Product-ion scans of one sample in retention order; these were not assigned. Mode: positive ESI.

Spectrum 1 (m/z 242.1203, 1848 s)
57.077   5; 100.129   4; 128.103   5; 130.019   9; 148.185   5;
165.077   7; 181.949   100; 183.051   26; 184.129   12; 196.152   19;
200.086   25; 214.146   6; 224.222   51; 225.014   7

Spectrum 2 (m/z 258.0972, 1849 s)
90.061   25; 141.102   22; 173.161   17; 183.061   52; 184.100   18;
197.943   44; 199.068   23; 200.169   23; 201.096   44; 216.819   30;
228.032   17; 230.084   21; 240.252   100; 241.088   40

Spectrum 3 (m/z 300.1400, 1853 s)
125.144   15; 151.027   7; 165.147   7; 192.027   12; 203.204   19;
229.056   6; 238.161   9; 239.109   12; 240.110   20; 243.124   8;
255.255   15; 264.164   11; 282.322   100; 283.253   46

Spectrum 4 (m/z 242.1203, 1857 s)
106.147   8; 141.082   5; 142.042   5; 156.164   13; 165.144   5;
169.992   20; 179.098   7; 182.156   100; 183.161   34; 184.237   18;
200.214   42; 206.200   8; 224.189   21; 225.151   5

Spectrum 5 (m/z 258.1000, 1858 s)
109.072   19; 167.111   26; 171.144   29; 183.198   17; 184.192   31;
187.185   28; 194.154   19; 196.223   24; 198.134   83; 200.222   29;
202.176   18; 230.271   51; 240.219   100; 241.123   33

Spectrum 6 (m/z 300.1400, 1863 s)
96.122   11; 154.141   22; 168.115   9; 189.139   24; 203.090   38;
204.034   34; 224.282   18; 239.194   9; 240.102   50; 245.190   63;
265.186   76; 281.301   62; 282.291   84; 283.299   100

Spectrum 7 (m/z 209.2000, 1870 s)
69.084   2; 100.104   8; 126.146   1; 139.121   19; 148.977   100;
152.091   4; 153.030   5; 166.943   43; 181.065   1; 182.201   23;
189.905   2; 191.042   75; 206.050   1

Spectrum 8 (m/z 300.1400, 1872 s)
137.181   14; 175.108   18; 181.966   9; 200.859   31; 245.097   77;
282.185   48; 283.247   100

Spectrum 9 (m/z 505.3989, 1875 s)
253.035   35; 385.304   14; 386.987   16; 388.875   16; 437.119   27;
445.279   23; 447.185   44; 467.327   15; 469.065   15; 469.986   22;
477.380   19; 487.345   100; 488.200   31; 496.957   73

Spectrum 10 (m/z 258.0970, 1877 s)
139.094   9; 141.124   8; 153.168   7; 158.081   9; 174.082   8;
197.933   23; 198.812   17; 199.957   9; 200.841   12; 216.010   14;
217.996   10; 222.105   11; 240.158   43; 241.100   100

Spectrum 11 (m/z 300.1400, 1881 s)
125.113   18; 167.952   11; 182.234   7; 215.031   30; 222.240   24;
240.247   59; 243.245   9; 281.205   15; 283.180   100

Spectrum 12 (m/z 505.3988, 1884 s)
253.005   52; 267.043   13; 385.210   14; 387.229   20; 405.467   16;
437.256   21; 445.305   36; 446.250   18; 447.371   29; 463.188   11;
469.383   12; 487.376   57; 488.323   72; 497.030   100

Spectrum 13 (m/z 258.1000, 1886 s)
90.117   17; 103.064   15; 118.074   17; 172.968   7; 182.133   11;
189.167   6; 197.187   14; 198.108   71; 199.067   27; 201.186   35;
215.213   7; 230.214   23; 240.039   100; 241.147   56

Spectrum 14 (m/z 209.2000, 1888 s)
139.171   24; 140.132   2; 149.004   87; 149.982   2; 152.140   2;
167.123   46; 167.961   1; 181.125   2; 190.996   100

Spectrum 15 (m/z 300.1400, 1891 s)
81.000   6; 170.980   5; 178.222   7; 184.907   12; 215.793   28;
226.125   31; 229.137   11; 245.257   12; 257.189   12; 268.287   7;
281.122   8; 282.304   100; 283.334   63

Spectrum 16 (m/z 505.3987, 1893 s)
253.054   21; 283.270   7; 385.168   7; 387.303   9; 431.183   15;
445.155   8; 447.300   33; 463.476   14; 469.308   16; 487.447   40;
488.377   25; 496.840   38; 497.469   27; 505.405   100

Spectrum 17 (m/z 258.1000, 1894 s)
155.074   12; 168.058   10; 183.151   25; 198.007   35; 198.959   15;
201.129   16; 212.204   11; 216.225   35; 220.041   16; 223.252   13;
230.111   26; 238.295   20; 240.191   100; 241.120   74

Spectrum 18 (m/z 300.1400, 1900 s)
56.908   18; 154.873   30; 171.139   30; 183.177   60; 186.046   47;
209.988   20; 239.179   16; 241.089   23; 245.001   25; 258.163   22;
259.127   27; 282.040   89; 283.044   100; 283.842   17

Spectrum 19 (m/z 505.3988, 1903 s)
253.047   80; 254.030   13; 267.022   13; 387.302   22; 437.301   14;
445.221   36; 446.219   15; 447.182   49; 448.148   20; 469.353   35;
480.236   15; 487.312   61; 488.326   45; 497.000   100

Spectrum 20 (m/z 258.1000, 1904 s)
123.029   16; 183.230   29; 198.066   54; 199.059   31; 199.978   56;
201.248   28; 212.098   34; 216.240   28; 217.092   16; 223.171   15;
224.244   25; 230.173   34; 240.200   100; 241.179   96

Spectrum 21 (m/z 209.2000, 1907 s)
54.926   1; 139.104   20; 148.976   100; 166.941   49; 168.118   1;
172.149   1; 181.125   1; 191.030   90

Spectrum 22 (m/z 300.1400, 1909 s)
156.851   18; 168.203   5; 197.990   5; 240.221   36; 245.110   34;
255.048   18; 258.246   6; 259.069   8; 269.179   10; 272.027   6;
282.084   9; 283.024   100

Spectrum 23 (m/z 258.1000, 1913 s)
103.020   32; 106.069   22; 152.116   26; 158.082   32; 183.145   29;
184.193   24; 190.218   37; 197.977   29; 199.007   40; 201.019   26;
222.170   30; 239.212   26; 240.143   100; 241.211   94

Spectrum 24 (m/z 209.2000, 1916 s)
139.167   19; 140.016   1; 149.023   100; 153.179   4; 165.196   1;
166.999   51; 168.076   1; 173.152   1; 182.185   24; 189.852   4;
190.996   89; 192.241   1

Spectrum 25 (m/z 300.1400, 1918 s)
83.061   18; 93.064   11; 137.968   22; 168.043   21; 192.169   69;
240.170   64; 245.183   70; 257.249   42; 258.263   38; 265.118   100;
282.223   88

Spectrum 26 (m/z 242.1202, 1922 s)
71.056   7; 105.977   4; 122.100   5; 124.022   8; 138.110   7;
156.188   11; 159.985   4; 182.021   100; 183.135   17; 184.118   5;
196.185   13; 200.075   47; 224.038   32; 224.981   16

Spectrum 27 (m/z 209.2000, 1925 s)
126.069   1; 139.066   19; 149.016   100; 153.124   4; 163.118   1;
165.052   1; 167.004   49; 167.862   1; 189.943   4; 191.014   91

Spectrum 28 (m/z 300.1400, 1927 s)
123.111   17; 124.164   9; 168.036   47; 206.260   18; 222.186   42;
226.267   15; 239.976   33; 241.015   27; 246.106   17; 254.109   60;
282.177   100; 283.161   100

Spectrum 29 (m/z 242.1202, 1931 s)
101.110   7; 126.150   8; 127.108   7; 154.110   6; 165.172   10;
170.126   9; 181.195   8; 182.003   100; 183.070   59; 184.162   12;
196.201   31; 200.170   36; 224.183   65; 225.023   11

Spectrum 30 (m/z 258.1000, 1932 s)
95.122   25; 153.154   11; 174.094   12; 182.227   14; 198.195   32;
199.102   12; 201.058   30; 213.031   12; 214.050   14; 216.118   39;
223.211   14; 230.089   17; 240.229   100; 241.112   83

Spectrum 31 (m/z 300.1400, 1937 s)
112.150   4; 122.158   5; 175.122   11; 231.986   26; 240.090   17;
242.127   9; 243.075   5; 244.085   11; 245.190   4; 281.256   16;
282.233   37; 283.300   100

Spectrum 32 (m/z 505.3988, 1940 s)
253.019   25; 387.206   13; 389.094   14; 420.934   13; 445.225   31;
446.180   18; 447.195   37; 448.159   20; 463.179   23; 469.245   15;
475.494   11; 487.409   84; 488.276   52; 497.010   100

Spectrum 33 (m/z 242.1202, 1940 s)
143.162   10; 156.090   7; 164.187   6; 178.065   6; 181.110   7;
182.158   100; 183.151   35; 184.164   9; 197.193   7; 198.227   13;
200.200   41; 223.279   6; 224.242   42; 225.139   36

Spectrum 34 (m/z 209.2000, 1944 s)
68.926   2; 121.115   2; 139.064   21; 149.014   100; 151.084   2;
152.128   2; 153.165   5; 163.139   2; 166.995   46; 181.118   1;
182.170   22; 189.913   4; 191.014   84

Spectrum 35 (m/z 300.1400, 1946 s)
138.067   49; 180.146   36; 225.208   59; 232.202   8; 240.217   39;
241.810   20; 242.912   11; 244.036   16; 245.071   14; 265.098   10;
273.123   90; 282.189   89; 283.096   100; 283.746   42

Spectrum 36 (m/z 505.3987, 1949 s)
177.192   10; 253.121   26; 269.090   12; 387.247   9; 389.142   12;
437.435   11; 445.262   30; 447.284   32; 469.314   15; 473.373   11;
478.180   12; 487.394   66; 488.425   38; 497.049   100

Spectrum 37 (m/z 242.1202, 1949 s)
105.981   4; 156.169   12; 165.110   5; 182.038   100; 183.080   19;
184.139   4; 196.234   16; 198.149   12; 200.132   21; 205.052   7;
212.004   3; 213.962   9; 224.190   40; 225.072   11

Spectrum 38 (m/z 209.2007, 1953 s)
139.078   25; 148.991   100; 152.186   4; 153.164   6; 167.019   44;
173.162   1; 181.154   1; 182.182   24; 191.048   80; 192.141   4

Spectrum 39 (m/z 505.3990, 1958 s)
252.939   32; 268.999   12; 385.231   8; 387.084   16; 389.069   9;
437.223   9; 445.247   19; 447.319   14; 469.299   10; 470.333   10;
487.425   34; 488.268   17; 496.906   45; 505.403   100

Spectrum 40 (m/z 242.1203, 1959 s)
130.092   6; 165.214   11; 169.053   12; 178.084   8; 182.180   100;
183.174   46; 184.186   16; 196.140   12; 197.086   5; 198.140   11;
199.978   33; 206.242   4; 214.067   11; 224.119   49

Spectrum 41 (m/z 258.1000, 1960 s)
90.116   32; 109.143   15; 180.957   9; 186.082   12; 190.121   11;
197.094   15; 198.225   57; 199.114   19; 199.917   12; 212.249   8;
215.979   28; 239.029   16; 240.220   100; 241.213   38

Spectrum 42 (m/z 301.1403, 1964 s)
115.107   9; 123.050   7; 141.063   9; 151.077   7; 171.066   7;
187.139   12; 189.154   24; 211.116   5; 240.196   100; 243.177   7;
245.167   33; 259.249   18; 283.271   27

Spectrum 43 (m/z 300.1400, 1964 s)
79.092   15; 167.057   13; 168.208   36; 244.921   25; 247.188   9;
282.221   54; 283.205   100

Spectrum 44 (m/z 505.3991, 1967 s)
253.071   41; 371.243   12; 387.189   19; 389.169   13; 445.268   19;
446.147   24; 447.175   36; 463.292   12; 469.082   21; 470.333   15;
487.399   80; 488.341   46; 496.768   100; 497.472   11

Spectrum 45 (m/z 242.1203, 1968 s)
69.013   7; 143.101   7; 156.190   7; 165.094   14; 170.208   7;
174.199   9; 182.080   100; 183.155   29; 196.129   6; 200.154   24;
214.248   11; 223.177   10; 224.193   34; 225.145   21

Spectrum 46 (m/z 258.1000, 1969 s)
60.053   8; 83.068   12; 172.117   20; 183.175   12; 198.071   29;
198.985   20; 200.205   14; 201.254   39; 212.249   12; 216.189   13;
216.968   11; 240.181   100; 241.087   53; 243.201   11

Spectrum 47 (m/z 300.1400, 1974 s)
99.982   39; 172.070   16; 212.063   16; 240.153   56; 243.264   30;
244.218   12; 245.002   69; 258.133   32; 281.836   49; 282.696   62;
283.313   100; 285.091   17

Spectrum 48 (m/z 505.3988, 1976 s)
253.039   39; 386.869   68; 388.091   35; 389.163   20; 437.203   26;
444.944   53; 446.075   25; 447.114   32; 463.169   26; 469.230   27;
487.504   97; 488.362   72; 496.777   100; 497.481   38

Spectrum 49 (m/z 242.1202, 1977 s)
101.138   8; 138.146   7; 141.142   3; 152.183   4; 156.161   3;
165.105   19; 168.104   4; 182.040   100; 183.128   26; 194.095   4;
196.232   11; 197.109   6; 200.071   31; 225.281   28

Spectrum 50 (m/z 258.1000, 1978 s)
72.096   16; 104.128   14; 173.945   17; 186.097   21; 198.160   42;
200.003   18; 200.986   22; 213.207   14; 214.225   24; 216.167   28;
217.095   14; 223.181   16; 240.238   100; 241.274   82

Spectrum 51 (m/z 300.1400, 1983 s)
106.007   10; 129.125   45; 195.984   21; 210.099   38; 223.061   11;
240.010   100; 242.156   67; 258.101   11; 265.035   40; 272.257   62;
281.164   38; 283.095   83

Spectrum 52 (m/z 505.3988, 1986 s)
253.060   41; 321.080   17; 370.926   24; 373.166   16; 388.365   19;
445.116   23; 447.161   44; 448.107   17; 460.173   19; 469.305   22;
487.401   100; 488.472   24; 496.839   89; 497.536   56

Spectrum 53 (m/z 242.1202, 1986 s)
109.114   4; 142.183   11; 156.183   24; 165.060   11; 170.110   4;
182.084   100; 183.112   35; 184.212   9; 196.215   14; 198.158   5;
200.115   27; 224.205   32; 225.113   21; 225.941   6

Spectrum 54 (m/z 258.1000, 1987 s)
90.059   27; 117.150   21; 183.222   26; 189.967   15; 198.053   78;
198.862   42; 200.026   20; 201.049   17; 212.164   14; 214.001   17;
223.163   19; 230.084   16; 240.153   100; 241.167   76

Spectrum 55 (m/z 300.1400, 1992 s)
159.155   5; 195.980   9; 200.054   5; 205.929   7; 240.105   11;
242.073   18; 244.211   5; 245.140   18; 255.116   4; 260.231   14;
269.082   10; 282.182   22; 283.181   35; 300.141   100

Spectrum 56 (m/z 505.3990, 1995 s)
253.115   15; 387.142   20; 389.216   13; 445.124   55; 446.303   29;
447.211   76; 463.164   23; 470.185   13; 477.449   14; 486.580   15;
487.446   86; 488.357   41; 496.873   100; 497.499   26

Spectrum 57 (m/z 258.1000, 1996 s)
90.112   16; 126.107   16; 147.125   29; 183.185   19; 195.050   33;
198.138   50; 199.998   22; 216.242   16; 217.073   17; 220.267   17;
230.266   20; 239.188   29; 240.172   84; 241.154   100

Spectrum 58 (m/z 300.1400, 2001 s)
168.096   20; 202.123   9; 205.964   8; 212.192   8; 240.113   23;
245.013   8; 253.952   7; 256.196   8; 282.175   100; 283.250   43

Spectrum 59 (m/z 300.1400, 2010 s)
171.027   85; 204.136   40; 240.057   100; 241.045   84; 242.037   56;
282.768   71

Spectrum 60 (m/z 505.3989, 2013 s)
253.025   16; 371.066   7; 383.332   7; 386.960   15; 388.421   8;
389.172   7; 445.305   18; 446.116   9; 447.059   18; 469.310   9;
487.310   50; 488.358   25; 497.049   42; 505.405   100

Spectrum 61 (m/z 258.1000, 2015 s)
183.235   35; 190.188   32; 191.145   11; 197.175   15; 198.178   45;
198.998   18; 201.160   33; 212.993   12; 226.155   15; 228.205   12;
230.214   12; 239.056   40; 240.079   100; 241.229   96

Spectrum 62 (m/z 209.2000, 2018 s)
83.106   1; 126.155   1; 139.171   16; 148.994   100; 150.014   1;
151.170   1; 152.133   2; 153.059   3; 167.061   44; 167.861   1;
191.011   72; 192.047   1

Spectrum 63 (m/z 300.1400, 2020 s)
71.995   25; 106.073   48; 110.082   25; 161.160   29; 180.207   30;
232.254   49; 240.240   100; 257.121   27; 271.776   42; 283.202   84

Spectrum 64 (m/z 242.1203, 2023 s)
143.154   4; 155.200   4; 165.093   5; 170.209   9; 179.127   9;
182.052   100; 183.157   31; 184.196   16; 197.236   6; 200.087   17;
206.260   6; 211.034   6; 224.200   8; 225.172   21

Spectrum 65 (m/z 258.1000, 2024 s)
72.086   16; 103.126   14; 135.037   14; 136.139   13; 187.097   16;
198.071   30; 201.070   18; 212.231   26; 214.019   14; 216.265   27;
222.063   14; 239.263   28; 240.146   86; 241.200   100

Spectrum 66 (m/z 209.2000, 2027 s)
100.115   3; 135.103   1; 139.138   21; 148.967   100; 152.175   2;
167.091   34; 173.202   1; 188.038   1; 190.966   77; 206.157   1

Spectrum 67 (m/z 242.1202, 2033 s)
95.081   2; 97.085   4; 100.080   6; 139.039   6; 164.118   3;
168.176   4; 180.137   4; 182.079   100; 183.120   29; 184.201   9;
200.192   11; 204.116   2; 214.137   2; 224.232   49

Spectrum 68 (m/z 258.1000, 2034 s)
71.093   9; 141.116   10; 147.931   7; 157.983   12; 190.125   13;
198.168   50; 199.046   10; 200.056   21; 201.141   21; 216.083   22;
228.159   7; 239.295   11; 240.211   91; 241.133   100

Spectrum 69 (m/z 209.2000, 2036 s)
99.059   1; 112.963   1; 135.141   2; 139.132   19; 149.010   100;
153.072   4; 166.126   2; 166.997   49; 182.189   31; 190.080   4;
190.994   75

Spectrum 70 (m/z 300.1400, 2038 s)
106.141   21; 168.190   46; 206.087   33; 210.070   51; 225.257   38;
239.067   31; 240.181   35; 258.102   72; 282.243   86; 283.303   100

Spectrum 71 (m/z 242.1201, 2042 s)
135.174   4; 142.155   9; 143.083   4; 155.014   4; 156.099   6;
165.051   3; 166.085   3; 170.187   8; 182.113   100; 183.205   34;
196.200   15; 214.263   3; 224.120   25; 225.218   16

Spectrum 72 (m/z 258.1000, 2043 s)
119.109   21; 141.179   12; 152.103   15; 183.084   42; 198.046   69;
200.127   33; 201.038   26; 216.916   13; 222.173   9; 227.949   13;
230.104   43; 239.219   16; 240.138   100; 241.184   80

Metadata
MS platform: LTQ Velos ETD
Method: lipidomics LC-MS/MS positive mode
Run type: pooled QC
Project: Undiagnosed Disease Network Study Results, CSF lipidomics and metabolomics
